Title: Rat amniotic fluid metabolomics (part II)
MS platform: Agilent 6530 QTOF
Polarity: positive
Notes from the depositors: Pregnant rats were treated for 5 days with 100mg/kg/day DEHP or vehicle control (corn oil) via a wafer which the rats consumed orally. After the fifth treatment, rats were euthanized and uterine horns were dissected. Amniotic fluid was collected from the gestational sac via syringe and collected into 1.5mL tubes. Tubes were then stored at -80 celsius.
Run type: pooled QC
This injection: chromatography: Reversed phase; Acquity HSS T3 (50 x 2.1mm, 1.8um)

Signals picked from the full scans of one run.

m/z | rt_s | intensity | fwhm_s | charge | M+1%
483.312 | 1414 | 5.2e3 | 3 | 1 | 27
792.684 | 1414 | 2.1e3 | 3 | 1 | 56
181.125 | 1414 | 2.0e3 | 4 | - | -
432.363 | 1414 | 1.9e3 | 7 | - | -
147.954 | 1415 | 5.6e3 | 83 | - | -
504.441 | 1415 | 4.3e3 | 14 | 1 | 46
531.815 | 1415 | 3.8e3 | 4 | 1 | 29
442.296 | 1415 | 2.5e3 | 3 | - | -
476.410 | 1415 | 6.8e3 | 10 | 1 | 32
431.354 | 1415 | 4.5e3 | 12 | - | -
255.667 | 1415 | 3.3e3 | 7 | 2 | 41
351.257 | 1415 | 3.1e3 | 5 | - | -
142.032 | 1415 | 2.1e3 | 4 | - | -
881.747 | 1416 | 2.2e3 | 17 | - | -
136.063 | 1416 | 2.1e3 | 54 | - | -
675.543 | 1416 | 7.1e3 | 4 | 1 | 43
697.534 | 1416 | 3.8e3 | 3 | - | -
214.984 | 1416 | 2.8e3 | 43 | - | -
214.918 | 1417 | 6.4e3 | 173 | - | -
158.996 | 1417 | 2.6e3 | 11 | - | -
290.927 | 1417 | 2.1e3 | 5 | - | -
133.930 | 1417 | 6.4e3 | 75 | - | -
144.976 | 1417 | 4.9e3 | 34 | - | -
168.015 | 1417 | 2.0e3 | 30 | - | -
411.431 | 1418 | 6.9e3 | 3 | 1 | 29
422.293 | 1418 | 5.3e3 | 4 | - | -
437.359 | 1418 | 3.2e3 | 5 | - | -
753.721 | 1418 | 2.9e3 | 3 | 1 | 67
424.296 | 1418 | 2.6e3 | 3 | - | -
393.753 | 1418 | 2.3e3 | 5 | 2 | 68
405.335 | 1418 | 2.3e3 | 4 | - | -
450.327 | 1418 | 7.7e3 | 3 | - | -
397.416 | 1418 | 4.3e3 | 3 | 1 | 34
404.332 | 1418 | 2.9e3 | 4 | - | -
818.699 | 1418 | 2.9e3 | 3 | 1 | 56
423.297 | 1418 | 2.7e3 | 3 | - | -
395.225 | 1418 | 2.6e3 | 33 | - | -
461.298 | 1418 | 2.5e3 | 4 | 1 | 43
451.340 | 1418 | 2.3e3 | 2 | - | -
127.956 | 1419 | 8.2e3 | 4 | - | -
377.275 | 1419 | 5.0e3 | 3 | - | -
135.926 | 1419 | 4.7e3 | 79 | - | -
740.565 | 1419 | 2.7e3 | 3 | - | -
295.197 | 1419 | 2.5e3 | 9 | - | -
741.571 | 1419 | 2.1e3 | 5 | - | -
358.732 | 1420 | 5.8e3 | 4 | 2 | 49
678.508 | 1420 | 3.4e3 | 4 | - | -
309.212 | 1420 | 2.5e3 | 9 | - | -
436.275 | 1420 | 2.2e3 | 2 | - | -
700.493 | 1420 | 2.8e3 | 4 | - | -
611.408 | 1421 | 4.8e3 | 3 | 1 | 40
178.950 | 1421 | 2.1e3 | 6 | - | -
385.307 | 1421 | 2.6e3 | 2 | - | -
907.714 | 1421 | 2.0e3 | 11 | 1 | 65
412.235 | 1422 | 3.5e3 | 4 | - | -
450.791 | 1422 | 3.4e3 | 4 | 2 | 71
884.622 | 1422 | 3.3e3 | 3 | - | -
161.971 | 1422 | 2.6e3 | 23 | - | -
100.962 | 1422 | 2.2e3 | 32 | - | -
418.760 | 1422 | 2.2e3 | 4 | - | -
379.246 | 1422 | 4.9e3 | 4 | - | -
380.246 | 1422 | 2.6e3 | 3 | - | -
785.517 | 1422 | 2.5e3 | 4 | - | -
290.934 | 1423 | 1.9e3 | 10 | - | -
470.350 | 1424 | 4.7e3 | 4 | 1 | 25
272.948 | 1424 | 2.6e3 | 7 | - | -
202.997 | 1424 | 2.0e3 | 23 | - | -
406.760 | 1424 | 1.9e3 | 4 | - | -
880.717 | 1424 | 1.9e3 | 38 | - | -
841.689 | 1425 | 3.9e3 | 21 | - | -
853.724 | 1425 | 3.6e3 | 40 | - | -
889.695 | 1425 | 2.9e3 | 21 | - | -
881.752 | 1425 | 2.4e3 | 9 | - | -
371.742 | 1426 | 6.3e3 | 5 | 2 | 46
127.982 | 1426 | 5.7e3 | 8 | - | -
726.511 | 1426 | 3.5e3 | 4 | - | -
879.717 | 1426 | 3.1e3 | 32 | - | -
854.727 | 1426 | 2.3e3 | 39 | - | -
286.930 | 1426 | 1.9e3 | 17 | - | -
185.110 | 1427 | 5.8e3 | 5 | - | -
842.690 | 1427 | 2.4e3 | 21 | - | -
449.368 | 1427 | 2.6e3 | 5 | - | -
117.956 | 1428 | 2.2e3 | 8 | - | -
142.030 | 1428 | 2.0e3 | 4 | - | -
379.263 | 1428 | 1.1e4 | 4 | 2 | 50
364.257 | 1428 | 5.1e3 | 4 | - | -
689.563 | 1428 | 3.9e3 | 4 | 1 | 46
741.558 | 1428 | 2.9e3 | 4 | 1 | 55
485.343 | 1428 | 2.4e3 | 4 | 1 | 44
711.551 | 1428 | 1.9e3 | 4 | - | -
503.219 | 1428 | 1.9e3 | 17 | - | -
263.683 | 1429 | 9.4e3 | 4 | 2 | 39
719.570 | 1429 | 7.6e3 | 5 | 1 | 49
243.170 | 1429 | 6.3e3 | 3 | - | -
210.151 | 1429 | 4.5e3 | 3 | 2 | 27
531.336 | 1429 | 3.9e3 | 4 | - | -
169.125 | 1430 | 8.2e3 | 3 | 2 | 17
392.312 | 1430 | 2.6e3 | 3 | 2 | 62
318.267 | 1430 | 2.2e3 | 3 | - | -
569.385 | 1430 | 3.5e3 | 3 | - | -
754.540 | 1431 | 5.3e3 | 5 | 1 | 51
647.372 | 1431 | 3.2e3 | 4 | 2 | 65
425.337 | 1431 | 2.9e3 | 3 | - | -
396.749 | 1431 | 6.3e3 | 4 | - | -
173.962 | 1431 | 4.7e3 | 51 | - | -
397.245 | 1431 | 3.9e3 | 5 | - | -
467.206 | 1431 | 3.5e3 | 21 | - | -
369.764 | 1432 | 9.5e3 | 4 | 2 | 53
776.525 | 1432 | 3.0e3 | 4 | 1 | 60
423.344 | 1432 | 2.2e3 | 4 | - | -
185.110 | 1432 | 5.4e3 | 3 | - | -
700.573 | 1432 | 4.6e3 | 3 | - | -
304.942 | 1432 | 2.2e3 | 35 | - | -
159.983 | 1433 | 4.2e3 | 81 | - | -
940.727 | 1433 | 2.1e3 | 9 | - | -
493.215 | 1433 | 2.1e3 | 28 | - | -
752.527 | 1433 | 5.1e3 | 6 | 1 | 52
363.305 | 1433 | 3.7e3 | 4 | - | -
64.016 | 1433 | 3.3e3 | 12 | - | -
117.959 | 1433 | 2.0e3 | 9 | - | -
133.970 | 1433 | 1.9e3 | 4 | - | -
384.747 | 1434 | 9.0e3 | 5 | 2 | 46
730.541 | 1434 | 6.2e3 | 5 | - | -
877.724 | 1434 | 2.9e3 | 34 | 1 | 70
205.988 | 1434 | 2.2e3 | 75 | - | -
382.324 | 1434 | 4.5e3 | 4 | - | -
365.320 | 1434 | 4.4e3 | 4 | 1 | 38
318.944 | 1434 | 2.4e3 | 18 | - | -
381.313 | 1434 | 2.3e3 | 5 | - | -
916.711 | 1435 | 4.7e3 | 9 | - | -
382.321 | 1435 | 4.4e3 | 5 | - | -
161.971 | 1435 | 2.8e3 | 10 | - | -
520.189 | 1435 | 2.7e3 | 29 | - | -
751.568 | 1435 | 2.0e3 | 7 | - | -
167.065 | 1435 | 4.9e3 | 10 | - | -
394.757 | 1435 | 3.7e3 | 5 | - | -
750.573 | 1435 | 2.2e3 | 5 | 1 | 71
394.761 | 1436 | 3.0e3 | 3 | - | -
889.685 | 1436 | 2.4e3 | 6 | - | -
421.754 | 1436 | 2.3e3 | 8 | - | -
461.191 | 1436 | 2.2e3 | 17 | - | -
176.953 | 1436 | 7.0e3 | 75 | - | -
502.216 | 1436 | 6.5e3 | 22 | - | -
907.702 | 1436 | 4.1e3 | 11 | - | -
804.554 | 1436 | 2.4e3 | 7 | - | -
127.980 | 1437 | 5.9e3 | 10 | - | -
155.128 | 1437 | 2.6e3 | 38 | - | -
100.961 | 1437 | 2.4e3 | 15 | - | -
127.957 | 1437 | 8.5e3 | 19 | - | -
295.197 | 1437 | 2.5e3 | 10 | - | -
128.979 | 1437 | 2.2e3 | 10 | - | -
409.754 | 1438 | 1.0e4 | 5 | 2 | 54
152.947 | 1438 | 3.8e3 | 46 | - | -
933.709 | 1438 | 3.0e3 | 34 | - | -
309.209 | 1438 | 2.7e3 | 17 | - | -
447.377 | 1438 | 2.7e3 | 5 | - | -
158.996 | 1438 | 2.4e3 | 54 | - | -
229.943 | 1438 | 2.3e3 | 9 | - | -
931.714 | 1438 | 2.0e3 | 13 | 1 | 67
739.582 | 1438 | 1.9e3 | 10 | - | -
780.551 | 1438 | 8.0e3 | 11 | 1 | 57
927.739 | 1438 | 4.4e3 | 33 | 1 | 74
369.353 | 1438 | 3.4e3 | 16 | - | -
881.754 | 1438 | 2.8e3 | 11 | - | -
908.703 | 1438 | 2.7e3 | 11 | - | -
445.366 | 1438 | 2.6e3 | 7 | - | -
202.997 | 1438 | 2.0e3 | 10 | - | -
867.704 | 1439 | 7.6e3 | 6 | 1 | 62
485.359 | 1439 | 2.7e3 | 5 | - | -
909.716 | 1439 | 2.5e3 | 13 | 1 | 52
558.487 | 1439 | 2.4e3 | 3 | - | -
965.721 | 1439 | 2.4e3 | 22 | - | -
398.256 | 1439 | 3.0e3 | 6 | - | -
748.573 | 1439 | 2.7e3 | 3 | - | -
802.536 | 1440 | 1.1e4 | 8 | 1 | 51
876.554 | 1440 | 2.8e3 | 4 | 1 | 67
408.241 | 1441 | 3.3e3 | 6 | 2 | 46
776.568 | 1441 | 2.8e3 | 5 | - | -
400.255 | 1441 | 2.5e3 | 7 | - | -
422.233 | 1441 | 2.1e3 | 4 | - | -
401.764 | 1441 | 9.3e3 | 4 | 2 | 48
798.529 | 1441 | 8.0e3 | 3 | 1 | 65
805.507 | 1441 | 7.5e3 | 4 | - | -
731.540 | 1441 | 6.2e3 | 7 | 2 | 88
777.516 | 1441 | 5.3e3 | 5 | - | -
373.264 | 1441 | 4.6e3 | 4 | 2 | 42
741.532 | 1441 | 3.6e3 | 4 | 1 | 73
776.578 | 1441 | 3.2e3 | 5 | - | -
541.124 | 1441 | 3.1e3 | 5 | 1 | 45
379.253 | 1441 | 3.0e3 | 7 | 2 | 46
808.536 | 1441 | 2.8e3 | 3 | - | -
399.764 | 1441 | 2.7e3 | 5 | - | -
423.241 | 1441 | 2.3e3 | 3 | - | -
724.210 | 1441 | 2.2e3 | 3 | - | -
821.517 | 1441 | 2.1e3 | 5 | 2 | 69
761.536 | 1441 | 2.0e3 | 4 | 2 | 107
382.248 | 1441 | 1.9e3 | 4 | - | -
788.527 | 1442 | 9.4e3 | 6 | - | -
381.251 | 1442 | 6.5e3 | 4 | - | -
731.533 | 1442 | 5.9e3 | 4 | 2 | 93
